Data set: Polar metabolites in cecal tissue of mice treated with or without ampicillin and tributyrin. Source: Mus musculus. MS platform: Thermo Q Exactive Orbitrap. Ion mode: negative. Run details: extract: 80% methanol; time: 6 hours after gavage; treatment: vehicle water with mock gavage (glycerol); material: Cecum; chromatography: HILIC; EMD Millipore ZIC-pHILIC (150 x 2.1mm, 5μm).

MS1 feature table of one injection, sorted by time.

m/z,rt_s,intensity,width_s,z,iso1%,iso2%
129.019,1180,1.5e5,81,-,-,-
99.009,1180,4.9e4,408,-,-,-
101.024,1182,1.6e5,14,-,-,-
147.030,1182,8.6e4,184,-,-,-
111.009,1182,5.9e4,14,-,-,-
323.146,1184,5.7e4,24,-,-,-
170.021,1188,1.2e5,198,-,-,-
60.009,1188,7.8e4,248,-,-,-
103.999,1190,1.3e5,83,-,-,-
97.012,1190,5.7e4,30,-,-,-
254.926,1200,9.2e4,123,-,-,-
240.871,1200,7.4e4,24,-,-,-
238.870,1200,5.3e4,20,-,-,-
234.872,1200,4.8e4,24,-,-,-
197.009,1204,1.0e5,20,-,-,-
96.960,1204,6.0e4,440,-,-,-
112.052,1206,1.8e5,12,-,-,-
73.024,1206,8.8e4,38,-,-,-
126.031,1210,1.6e5,20,-,-,-
133.014,1214,2.1e5,8,-,-,-
146.046,1214,1.9e5,8,-,-,-
152.978,1214,7.1e4,237,-,-,-
164.959,1218,1.2e5,18,-,-,-
75.009,1220,1.8e5,101,-,-,-
101.024,1220,1.6e5,69,-,-,-
126.031,1228,1.5e5,10,1,6,-
112.052,1230,1.8e5,26,-,-,-
270.900,1231,4.8e4,157,-,-,-
107.036,1233,5.8e4,22,-,-,-
117.929,1239,2.0e5,117,-,-,-
134.895,1239,6.4e4,71,-,-,-
106.041,1241,1.8e5,50,-,-,-
118.927,1241,5.6e4,91,-,-,-
112.052,1243,1.7e5,36,-,-,-
195.906,1247,1.0e5,103,-,-,-
165.019,1249,1.4e5,454,-,-,-
62.997,1251,1.4e5,183,-,-,-
73.023,1251,8.7e4,16,-,-,-
232.944,1253,5.4e4,169,-,-,-
126.031,1255,1.5e5,24,1,6,-
143.916,1257,1.0e5,151,-,-,-
234.924,1257,5.1e4,270,-,-,-
103.999,1259,1.1e5,60,-,-,-
121.030,1259,9.5e4,149,-,-,-
129.019,1267,8.0e4,165,-,-,-
73.023,1271,8.8e4,8,-,-,-
73.023,1283,9.1e4,6,-,-,-
106.041,1287,2.0e5,16,-,-,-
107.036,1287,6.3e4,6,-,-,-
73.023,1289,8.7e4,16,-,-,-
114.933,1301,9.6e4,20,-,-,-
73.023,1301,6.5e4,8,-,-,-
101.025,1303,1.5e5,18,1,7,-
126.031,1309,1.5e5,52,1,5,-
112.052,1309,1.5e5,22,-,-,-
73.023,1313,8.2e4,32,-,-,-
112.052,1315,1.6e5,48,-,-,-
101.025,1317,1.5e5,26,-,-,-
103.999,1317,9.4e4,135,-,-,-
122.025,1317,7.8e4,22,-,-,-
106.041,1323,1.8e5,14,-,-,-
107.036,1323,6.1e4,8,-,-,-
126.031,1325,1.6e5,54,-,-,-
73.023,1325,6.8e4,8,-,-,-
101.024,1341,1.4e5,8,1,5,-
73.023,1343,7.9e4,12,-,-,-
238.892,1355,5.4e4,20,-,-,-
122.988,1359,6.8e4,165,-,-,-
101.024,1361,1.6e5,32,-,-,-
123.902,1361,5.0e4,257,-,-,-
112.052,1363,1.3e5,8,1,8,-
73.023,1363,7.5e4,28,-,-,-
117.929,1367,1.0e5,78,-,-,-
106.041,1371,1.6e5,10,-,-,-
130.984,1371,9.4e4,183,-,-,-
107.036,1371,5.0e4,8,-,-,-
126.031,1379,1.5e5,34,1,7,-
116.035,1379,8.3e4,343,-,-,-
73.023,1379,7.7e4,10,-,-,-
78.959,1381,1.5e5,56,-,-,-
98.025,1383,1.1e5,285,-,-,-
101.025,1385,1.6e5,18,-,-,-
103.040,1389,1.3e5,464,-,-,-
112.052,1395,1.5e5,34,-,-,-
122.025,1395,8.3e4,90,-,-,-
107.036,1397,5.3e4,8,-,-,-
106.041,1399,1.6e5,10,-,-,-
73.024,1405,8.0e4,12,-,-,-
115.040,1405,7.9e4,233,-,-,-
73.023,1411,7.8e4,14,-,-,-
126.031,1413,1.5e5,14,-,-,-
112.052,1419,1.5e5,8,-,-,-
73.023,1423,7.5e4,14,-,-,-
117.929,1430,8.3e4,20,-,-,-
106.041,1434,3.2e5,20,1,6,-
107.036,1434,1.0e5,22,-,-,-
121.030,1454,9.3e4,182,-,-,-
117.929,1454,9.0e4,46,-,-,-
118.051,1460,7.3e4,62,-,-,-
226.966,1464,1.3e5,394,-,-,-
103.999,1468,6.9e4,146,-,-,-
98.025,1472,9.9e4,76,-,-,-
112.052,1474,1.3e5,18,-,-,-
73.023,1478,7.7e4,28,-,-,-
256.086,1482,7.7e4,504,1,9,-
117.929,1492,7.1e4,28,-,-,-
112.052,1494,1.2e5,10,-,-,-
78.959,1494,1.1e5,120,-,-,-
122.025,1494,8.0e4,132,-,-,-
130.984,1496,1.0e5,175,1,16,-
73.024,1512,7.5e4,20,-,-,-
146.961,1512,6.8e4,436,-,-,-
112.052,1514,1.3e5,34,-,-,-
127.015,1520,6.9e4,116,-,-,-
107.036,1522,7.7e4,14,-,-,-
75.009,1528,2.2e5,351,-,-,-
126.031,1528,1.6e5,205,-,-,-
73.024,1528,7.5e4,18,-,-,-
228.960,1530,5.8e4,205,-,-,-
122.988,1532,1.1e5,179,-,-,-
112.052,1534,1.3e5,14,-,-,-
73.024,1546,7.4e4,30,-,-,-
112.052,1550,1.3e5,10,-,-,-
107.036,1550,5.6e4,8,-,-,-
142.051,1550,5.3e4,483,-,-,-
100.004,1554,6.0e4,525,-,-,-
117.929,1562,6.2e4,36,-,-,-
112.052,1566,1.3e5,12,-,-,-
73.024,1566,6.9e4,22,-,-,-
206.973,1568,1.3e5,227,-,-,-
174.956,1570,1.9e5,375,-,-,-
103.040,1570,1.2e5,102,-,-,-
129.056,1572,5.2e4,225,-,-,-
101.025,1576,1.6e5,217,-,-,-
118.051,1576,8.2e4,122,-,-,-
98.025,1580,9.7e4,100,-,-,-
122.988,1590,1.2e5,70,-,-,-
178.978,1592,4.8e5,265,-,-,-
112.052,1592,1.5e5,22,-,-,-
130.984,1596,1.0e5,70,-,-,-
73.024,1602,7.5e4,30,-,-,-
150.983,1604,3.0e5,291,-,-,-
94.993,1604,5.8e4,277,-,-,-
117.929,1608,5.4e4,28,-,-,-
121.030,1610,8.9e4,22,-,-,-
78.959,1612,7.3e4,26,-,-,-
338.197,1614,7.7e4,16,1,19,-
82.041,1618,4.9e5,907,-,-,-
101.025,1618,1.5e5,38,-,-,-
73.024,1620,7.6e4,16,-,-,-
73.024,1626,7.1e4,12,-,-,-
129.056,1626,5.8e4,189,-,-,-
111.000,1628,4.9e4,16,-,-,-
112.052,1632,2.3e5,26,-,-,-
123.902,1632,9.8e4,26,-,-,-
90.010,1632,9.0e4,22,-,-,-
112.052,1640,2.8e5,12,-,-,-
73.024,1640,6.7e4,8,-,-,-
107.036,1642,2.3e5,12,-,-,-
60.977,1642,5.7e4,20,-,-,-
66.010,1642,5.0e4,8,-,-,-
190.955,1642,4.7e4,108,-,-,-
88.040,1644,1.5e5,30,-,-,-
61.008,1648,5.9e4,12,-,-,-
123.902,1654,1.0e5,60,-,-,-
112.052,1658,3.3e5,14,-,-,-
172.958,1660,1.0e5,102,-,-,-
61.008,1660,7.2e4,14,-,-,-
206.929,1660,4.9e4,106,-,-,-
112.052,1668,3.6e5,10,-,-,-
114.936,1668,7.5e4,48,-,-,-
61.008,1670,7.8e4,12,-,-,-
145.052,1674,2.0e5,8,-,-,-
68.014,1674,1.2e5,8,-,-,-
121.052,1674,9.9e4,10,-,-,-
65.014,1674,8.8e4,10,-,-,-
148.052,1674,8.8e4,12,-,-,-
66.010,1674,8.7e4,8,-,-,-
91.030,1674,8.4e4,20,-,-,-
107.025,1674,7.8e4,8,-,-,-
131.036,1674,7.8e4,8,-,-,-
133.052,1674,7.3e4,8,-,-,-
108.020,1674,7.1e4,8,-,-,-
118.041,1674,6.9e4,8,-,-,-
163.062,1674,6.3e4,14,-,-,-
122.036,1674,6.0e4,12,-,-,-
157.052,1674,5.7e4,8,-,-,-
81.046,1674,5.4e4,8,-,-,-
186.078,1674,5.3e4,10,-,-,-
147.068,1674,5.2e4,8,-,-,-
121.030,1678,9.9e4,66,-,-,-
102.056,1678,8.3e4,40,-,-,-
73.024,1682,1.3e5,20,-,-,-
61.008,1682,9.6e4,14,-,-,-
149.994,1686,4.8e4,18,-,-,-
88.040,1690,3.1e5,46,-,-,-
60.977,1690,1.1e5,28,-,-,-
103.999,1690,8.2e4,104,-,-,-
60.977,1702,1.2e5,14,-,-,-
114.936,1702,6.6e4,12,-,-,-
91.030,1706,1.2e5,6,-,-,-
120.057,1706,9.2e4,8,-,-,-
157.052,1706,7.8e4,14,-,-,-
122.036,1706,7.0e4,8,-,-,-
171.067,1706,6.8e4,12,-,-,-
159.068,1706,6.7e4,14,-,-,-
147.068,1706,6.7e4,10,-,-,-
131.036,1706,5.3e4,6,-,-,-
73.025,1708,1.5e5,12,-,-,-
61.008,1708,1.2e5,12,-,-,-
61.008,1710,1.1e5,8,-,-,-
73.024,1712,1.9e5,22,-,-,-
100.986,1712,8.5e4,98,-,-,-
91.030,1712,8.2e4,12,-,-,-
138.067,1712,5.0e4,24,-,-,-
88.040,1714,3.9e5,24,1,7,-
114.936,1714,5.7e4,12,-,-,-
60.977,1716,1.4e5,18,-,-,-
56.996,1718,9.4e4,157,-,-,-
61.008,1722,1.3e5,12,-,-,-
66.010,1726,1.4e5,8,-,-,-
92.026,1728,1.5e5,10,-,-,-
91.030,1728,1.2e5,8,-,-,-
133.052,1728,9.5e4,8,-,-,-
163.063,1728,8.5e4,8,-,-,-
90.010,1728,8.4e4,8,-,-,-
131.036,1728,8.4e4,6,-,-,-
159.068,1728,8.1e4,8,-,-,-
157.052,1728,7.6e4,6,-,-,-
108.020,1728,6.5e4,8,-,-,-
81.046,1728,6.2e4,8,-,-,-
105.046,1728,5.4e4,14,-,-,-
175.062,1728,4.8e4,8,-,-,-
116.929,1730,1.7e5,59,-,-,-
61.008,1730,1.3e5,8,-,-,-
88.040,1736,5.1e5,30,-,-,-
114.936,1736,6.1e4,18,-,-,-
61.008,1738,1.4e5,8,-,-,-
66.010,1738,1.0e5,6,-,-,-
69.009,1738,7.1e4,8,-,-,-
132.057,1741,2.2e5,10,-,-,-
91.030,1741,1.2e5,20,-,-,-
133.052,1741,7.9e4,14,-,-,-
159.068,1741,6.5e4,16,-,-,-
163.063,1741,6.4e4,16,-,-,-
157.052,1741,6.1e4,14,-,-,-
61.008,1743,1.4e5,6,-,-,-
122.036,1743,7.9e4,16,-,-,-
131.036,1743,7.0e4,16,-,-,-
137.083,1743,6.0e4,47,-,-,-
61.988,1745,4.9e5,47,-,-,-
121.030,1747,1.1e5,107,-,-,-
81.046,1747,5.4e4,16,-,-,-
115.076,1747,5.1e4,42,-,-,-
61.008,1749,1.3e5,8,-,-,-
166.081,1749,7.3e4,34,-,-,-
60.931,1749,5.0e4,16,-,-,-
73.024,1751,2.0e5,30,-,-,-
61.988,1757,4.6e5,10,-,-,-
82.041,1759,4.8e5,26,-,-,-
66.010,1759,2.1e5,8,-,-,-
73.025,1759,1.6e5,8,-,-,-
95.025,1759,1.2e5,32,-,-,-
69.009,1759,1.0e5,8,-,-,-
159.068,1759,9.8e4,8,-,-,-
186.078,1759,9.3e4,8,-,-,-
114.936,1759,7.3e4,10,-,-,-
93.009,1759,6.5e4,8,-,-,-
60.931,1763,5.1e4,12,-,-,-
61.008,1765,1.4e5,14,-,-,-
121.052,1767,3.1e5,8,-,-,-
92.026,1767,3.1e5,8,-,-,-
131.036,1767,2.5e5,8,-,-,-
118.041,1767,2.2e5,8,-,-,-
159.068,1767,1.9e5,8,-,-,-
157.052,1767,1.9e5,8,-,-,-
163.062,1767,1.9e5,8,-,-,-
122.036,1767,1.7e5,8,-,-,-
186.078,1767,1.6e5,8,-,-,-
173.083,1767,1.1e5,6,-,-,-
144.057,1767,9.2e4,8,-,-,-
149.047,1767,8.3e4,8,-,-,-
146.072,1767,8.3e4,8,-,-,-
121.041,1767,8.2e4,14,-,-,-
107.038,1767,6.7e4,14,-,-,-
60.978,1767,5.6e4,10,-,-,-
173.047,1767,5.4e4,6,-,-,-
108.040,1767,5.1e4,8,-,-,-
137.083,1769,8.3e4,41,-,-,-
73.025,1771,1.8e5,6,-,-,-
61.008,1773,1.3e5,8,-,-,-
61.008,1777,1.4e5,14,-,-,-
82.041,1779,4.2e5,22,1,5,-
93.009,1779,6.1e4,12,-,-,-
162.067,1779,4.8e4,10,-,-,-
61.008,1781,1.1e5,10,-,-,-
114.936,1787,7.5e4,18,-,-,-
132.057,1791,5.6e5,12,-,-,-
133.052,1791,2.6e5,12,-,-,-
131.036,1791,1.7e5,12,-,-,-
171.068,1791,1.6e5,12,-,-,-
175.062,1791,1.0e5,8,-,-,-
173.083,1791,1.0e5,12,-,-,-
198.078,1791,7.8e4,12,-,-,-
135.068,1791,6.9e4,12,-,-,-
150.031,1791,5.7e4,8,-,-,-
135.031,1791,5.5e4,12,-,-,-
60.977,1795,1.5e5,22,-,-,-
